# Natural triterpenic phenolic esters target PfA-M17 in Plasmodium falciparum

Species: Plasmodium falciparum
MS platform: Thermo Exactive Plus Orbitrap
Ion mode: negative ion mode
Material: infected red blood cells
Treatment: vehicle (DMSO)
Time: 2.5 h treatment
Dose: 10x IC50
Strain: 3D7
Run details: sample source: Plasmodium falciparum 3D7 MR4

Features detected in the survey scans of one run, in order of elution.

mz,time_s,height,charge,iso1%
245.113,613,8.3e5,-,-
185.042,615,2.2e6,-,-
305.022,615,4.4e5,1,10
276.217,617,4.7e5,1,17
217.002,617,2.8e6,-,-
312.157,617,5.9e5,-,-
345.009,621,4.7e5,-,-
405.030,622,1.3e6,1,12
421.004,622,6.6e5,1,12
647.062,622,6.2e5,1,22
145.050,622,4.3e5,-,-
243.026,622,5.1e5,1,8
205.028,624,1.1e6,1,7
123.021,625,4.6e5,-,-
217.002,627,2.6e6,-,-
373.306,627,7.0e5,-,-
115.040,627,6.9e5,1,7
378.186,627,5.2e5,-,-
298.162,627,6.0e5,1,17
214.176,629,4.5e5,-,-
223.019,631,2.6e6,-,-
275.201,631,1.3e6,1,15
274.201,631,1.1e6,-,-
310.168,631,1.1e6,-,-
429.368,631,8.1e5,1,25
155.032,631,8.1e5,-,-
339.038,632,1.4e6,1,9
242.175,632,8.7e5,-,-
390.285,632,7.9e5,-,-
451.350,632,5.5e5,1,29
158.024,632,1.3e6,-,-
695.084,639,2.2e6,1,21
717.066,639,6.9e5,1,23
710.095,639,6.2e5,1,21
348.036,639,5.0e5,-,-
369.020,640,1.7e6,1,11
445.015,640,9.2e5,1,10
223.019,642,2.0e6,-,-
337.043,642,1.1e6,1,9
217.002,644,3.9e6,-,-
289.212,644,1.9e6,1,15
141.091,644,7.0e5,1,10
294.254,644,2.1e6,1,18
339.038,644,2.1e6,1,10
285.217,644,1.7e6,1,15
344.243,644,1.1e6,1,16
540.204,644,1.0e6,1,23
129.055,644,9.0e5,1,6
285.254,644,7.9e5,1,16
128.951,644,7.6e5,-,-
229.011,644,6.7e5,-,-
330.227,644,6.1e5,1,21
341.024,644,6.1e5,-,-
299.269,644,5.4e5,1,18
505.165,644,5.0e5,1,20
346.258,644,5.0e5,1,20
265.168,644,5.0e5,1,14
272.186,644,4.5e5,1,16
345.238,645,4.3e6,1,18
158.024,645,3.4e6,-,-
172.900,645,2.6e6,-,-
174.898,645,2.5e6,-,-
226.144,645,1.9e6,1,14
359.290,645,1.3e6,1,19
240.160,645,1.3e6,1,14
212.128,645,1.3e6,1,11
199.000,645,1.2e6,-,-
290.196,645,1.1e6,1,16
343.040,645,9.5e5,1,10
136.076,645,9.0e5,1,7
210.149,645,8.9e5,1,14
237.090,645,7.4e5,1,8
230.021,645,7.3e5,-,-
254.175,645,7.1e5,1,15
117.055,645,5.5e5,-,-
302.196,645,5.3e5,1,17
258.170,645,5.1e5,1,14
359.254,645,5.0e5,1,23
331.223,645,4.9e5,1,22
321.194,645,2.8e6,1,18
335.246,645,6.7e5,1,16
116.928,646,8.6e5,-,-
245.113,646,1.0e6,1,13
261.029,647,5.2e5,1,9
156.990,648,7.1e5,-,-
202.026,648,5.4e5,1,16
201.025,648,4.4e6,1,6
299.005,648,2.1e6,-,-
283.027,648,1.1e6,1,10
234.975,648,7.9e5,1,7
245.033,648,7.9e5,1,10
218.139,649,1.8e6,-,-
202.987,650,6.5e5,-,-
184.061,650,5.6e5,1,9
223.019,651,1.6e6,-,-
223.019,654,1.6e6,-,-
372.169,654,6.5e5,1,18
485.133,655,7.5e5,1,19
217.107,665,1.2e6,-,-
200.165,666,2.6e6,-,-
223.019,666,1.7e6,-,-
130.944,669,6.5e5,-,-
350.101,669,6.1e5,1,14
215.183,671,4.2e6,-,-
200.165,671,2.5e6,-,-
223.019,671,1.5e6,-,-
344.279,671,8.8e5,1,21
199.022,671,8.7e5,-,-
390.285,671,8.6e5,-,-
310.168,671,5.2e5,-,-
218.139,672,2.5e6,-,-
173.081,672,1.3e6,-,-
209.058,672,9.1e5,-,-
199.022,673,3.4e6,1,8
221.003,675,5.8e5,1,8
243.047,675,4.5e5,1,10
257.027,675,2.3e6,1,9
185.006,678,4.9e5,-,-
217.002,679,3.6e6,-,-
394.656,679,6.2e5,2,32
332.145,681,5.3e5,1,16
200.165,682,1.9e6,-,-
310.168,682,4.8e5,-,-
195.032,683,1.8e6,1,8
277.201,683,6.8e5,1,7
209.058,684,1.7e6,-,-
296.183,686,2.4e6,-,-
275.201,686,1.2e6,-,-
390.285,686,9.7e5,-,-
429.368,686,6.0e5,1,25
387.285,686,5.9e5,1,27
389.272,686,4.7e5,-,-
372.140,686,2.7e6,1,16
209.058,687,2.0e6,-,-
234.105,687,1.6e6,-,-
123.021,689,4.9e5,-,-
209.058,692,2.6e6,-,-
117.055,692,5.3e5,-,-
388.269,693,2.0e6,-,-
260.113,693,4.4e5,-,-
218.102,693,8.1e5,-,-
234.105,695,2.1e6,-,-
209.058,696,2.9e6,-,-
122.024,696,1.8e6,1,7
242.175,697,1.0e6,-,-
218.102,697,2.6e6,1,10
217.002,698,2.5e6,-,-
219.086,699,2.1e6,-,-
324.214,699,5.5e5,-,-
209.058,700,3.2e6,-,-
200.165,701,2.1e6,-,-
155.032,704,5.8e5,-,-
229.056,705,5.2e5,1,9
209.058,707,3.6e6,-,-
359.156,708,1.3e6,1,19
245.033,708,1.6e6,1,10
209.058,712,3.6e6,1,10
251.050,712,1.8e6,1,9
262.128,712,1.4e6,-,-
185.021,712,5.3e5,-,-
279.081,713,1.4e6,1,10
273.064,713,9.3e5,1,13
277.128,713,9.1e5,-,-
211.055,714,1.2e6,-,-
290.160,717,9.0e5,-,-
488.234,719,2.1e6,1,25
158.118,722,2.5e6,-,-
359.156,722,7.2e5,1,18
208.074,722,6.7e5,-,-
213.074,722,5.8e5,-,-
243.061,723,7.5e5,1,12
232.118,723,3.6e6,-,-
230.175,723,2.0e6,1,13
275.087,723,1.1e6,1,11
283.053,723,6.0e5,1,11
228.196,724,1.1e6,-,-
247.056,726,3.4e6,-,-
490.177,727,1.2e6,1,18
247.117,727,6.8e5,-,-
178.079,727,5.6e5,-,-
229.046,728,1.3e6,1,8
269.038,728,8.1e5,1,9
121.029,729,2.3e6,1,8
304.077,730,1.7e6,1,12
131.071,730,5.1e5,-,-
260.149,730,3.0e6,-,-
194.094,730,6.0e5,-,-
200.165,731,2.7e6,-,-
216.159,731,2.1e6,-,-
131.034,731,1.5e6,1,6
129.055,731,1.4e6,-,-
174.113,731,8.0e5,1,10
198.082,731,7.2e5,1,9
389.166,731,7.1e5,1,15
138.019,731,6.5e5,-,-
346.124,732,2.2e6,1,15
172.040,732,4.6e5,-,-
356.102,733,5.9e5,1,15
263.149,734,2.4e6,-,-
235.117,734,1.7e6,-,-
318.093,734,1.5e6,1,11
275.087,734,2.8e6,1,10
132.030,736,3.4e6,-,-
200.165,736,3.2e6,-,-
332.145,736,3.1e6,1,16
474.234,737,1.0e6,1,21
270.170,737,8.4e5,-,-
152.071,737,1.2e6,1,8
228.087,737,4.4e5,-,-
257.038,739,1.4e6,1,8
158.009,739,7.0e5,-,-
373.060,740,1.1e6,1,13
161.045,740,4.6e5,-,-
361.099,740,7.4e5,1,11
285.069,740,7.0e5,1,11
176.032,740,5.5e5,-,-
363.033,741,7.7e5,1,17
147.029,742,8.8e5,-,-
191.092,743,4.6e6,-,-
200.165,743,3.6e6,-,-
261.072,744,1.9e6,1,11
177.076,745,2.8e6,-,-
149.062,745,1.0e6,-,-
360.140,745,7.1e5,1,19
375.114,745,5.4e5,1,15
200.165,746,4.0e6,-,-
114.092,746,6.8e5,1,7
316.211,747,5.0e5,1,16
262.165,747,1.2e6,-,-
217.107,748,2.1e6,-,-
245.113,748,1.2e6,1,12
234.133,748,1.2e6,-,-
373.306,748,1.1e6,-,-
279.081,748,9.6e5,1,13
472.166,748,5.3e5,1,18
300.217,748,5.0e5,-,-
358.124,748,5.0e5,1,15
200.165,748,4.6e6,1,13
172.097,748,3.0e6,1,9
177.076,748,2.9e6,-,-
289.212,748,2.2e6,1,17
229.191,748,2.0e6,-,-
229.045,748,1.4e6,1,9
245.138,748,1.3e6,-,-
317.243,748,1.1e6,-,-
269.038,748,9.1e5,1,8
228.159,748,6.2e5,1,14
227.176,751,4.8e5,1,15
138.055,751,2.7e6,-,-
115.003,752,3.6e6,-,-
296.183,752,9.6e5,-,-
264.048,753,6.0e5,1,11
182.045,754,3.5e6,1,9
123.032,754,1.2e6,1,7
215.016,755,2.5e6,1,8
243.047,755,1.7e6,1,9
159.010,755,4.4e5,-,-
275.020,755,3.4e6,1,9
289.016,755,1.8e6,1,10
274.024,755,8.5e5,1,11
267.035,755,6.0e5,-,-
192.095,759,4.7e6,1,4
177.076,759,2.8e6,-,-
152.071,759,9.7e5,1,9
229.032,760,1.0e6,1,7
257.063,760,5.3e5,-,-
141.055,760,1.6e6,1,8
282.206,760,5.4e5,1,19
145.050,761,1.0e6,-,-
273.094,761,5.6e5,-,-
172.097,763,2.6e6,-,-
223.019,763,5.2e5,-,-
296.183,763,9.7e5,1,15
251.050,763,8.2e5,-,-
279.081,763,5.2e5,-,-
217.107,764,2.0e6,1,12
302.098,766,1.3e6,1,12
245.033,766,7.2e5,-,-
218.139,767,4.4e6,-,-
390.285,767,5.1e5,-,-
177.076,767,3.3e6,-,-
210.149,768,6.3e5,-,-
245.113,768,1.0e6,1,11
217.002,768,9.6e5,-,-
216.050,768,6.6e5,-,-
474.182,768,4.7e5,1,19
236.022,771,1.0e6,1,8
197.079,772,3.2e6,-,-
230.175,772,2.0e6,-,-
261.071,773,2.2e6,-,-
362.119,773,5.5e5,1,17
174.040,773,3.6e6,1,7
244.154,774,2.5e6,-,-
245.194,774,6.3e5,-,-
259.129,775,6.9e5,1,12
244.191,775,4.3e6,-,-
240.159,776,1.0e6,1,14
234.133,776,9.1e5,-,-
343.074,776,5.2e5,1,13
188.056,777,4.3e6,-,-
145.050,777,8.9e5,1,9
245.077,778,3.6e6,1,10
115.040,778,9.4e5,-,-
256.191,779,1.5e6,-,-
202.108,779,2.2e6,1,10
147.066,779,1.1e6,1,7
218.139,780,3.8e6,-,-
261.133,780,3.4e6,-,-
197.079,780,2.8e6,-,-
268.191,780,7.3e5,-,-
341.243,780,5.8e5,-,-
275.201,780,4.6e5,1,12
280.131,781,7.6e5,1,16
332.206,781,7.3e5,1,18
238.084,781,6.8e5,1,8
390.133,781,5.2e5,1,18
258.206,781,3.7e6,1,15
244.154,781,3.2e6,-,-
290.160,781,9.5e5,1,16
145.086,782,3.2e6,1,8
117.055,782,1.9e6,1,6
262.128,782,1.2e6,1,12
143.071,782,9.3e5,-,-
288.217,782,3.7e6,-,-
243.061,782,1.7e6,1,10
157.050,782,1.4e6,1,9
378.096,783,4.5e5,1,18
633.124,784,1.1e6,1,20
146.017,784,5.3e5,-,-
306.065,786,3.4e6,2,23
917.216,786,2.0e6,2,80
386.094,786,4.4e5,2,35
232.045,788,1.7e6,1,10
376.134,788,1.3e6,1,17
177.076,788,1.2e6,-,-
218.066,789,8.1e5,1,8
245.077,790,1.6e6,1,11
233.102,792,4.7e6,-,-
258.206,792,3.3e6,-,-
177.076,792,1.9e6,-,-
417.197,792,9.0e5,1,20
554.121,792,8.4e5,1,21
143.034,792,7.5e5,1,8
238.084,792,4.4e5,-,-
246.061,793,1.4e6,1,11
159.065,794,4.1e6,1,7
158.081,794,8.2e5,1,8
276.197,794,1.2e6,1,15
112.985,794,8.0e5,-,-
360.047,794,5.9e5,1,11
175.024,794,5.8e5,-,-
209.058,794,4.4e5,-,-
232.118,795,1.2e6,-,-
260.132,795,8.1e5,-,-
218.139,796,3.3e6,-,-
143.071,796,3.6e6,1,8
244.154,796,2.9e6,-,-
197.078,796,1.7e6,-,-
187.097,796,1.1e6,1,9
230.066,796,8.5e5,1,10
154.087,796,7.2e5,1,9
404.300,796,5.0e5,-,-
245.033,796,4.4e5,-,-
174.956,797,2.6e6,-,-
376.042,797,5.9e5,1,12
145.050,797,2.1e6,-,-
275.087,797,1.4e6,1,12
129.019,798,3.5e6,1,5
401.337,799,4.5e5,-,-
290.213,800,3.1e6,1,14
219.086,800,7.5e5,-,-
289.217,800,6.6e5,-,-
364.081,800,6.3e5,-,-
310.199,800,5.2e5,-,-
170.051,800,4.9e5,-,-
387.321,800,6.4e5,-,-
316.150,801,7.4e5,1,15
218.139,801,3.4e6,-,-
304.175,801,1.8e6,1,15
280.131,801,1.1e6,-,-
373.171,801,6.6e5,1,18
473.133,801,6.4e5,1,22
141.016,802,4.6e6,-,-
244.154,802,3.6e6,-,-
265.082,802,1.5e6,1,12
332.207,802,8.1e5,1,19
191.087,802,7.7e5,1,9
191.095,802,5.2e5,-,-
147.029,802,4.9e5,-,-
387.285,803,5.4e5,-,-
273.094,804,4.5e5,-,-
190.054,804,2.6e6,1,6
245.157,804,4.6e5,-,-
242.211,805,3.3e6,1,15
382.099,805,1.7e6,1,14
302.196,805,6.5e5,-,-
359.254,806,1.6e6,-,-
156.102,806,9.1e5,-,-
288.180,806,7.1e5,-,-
335.209,806,7.0e5,-,-
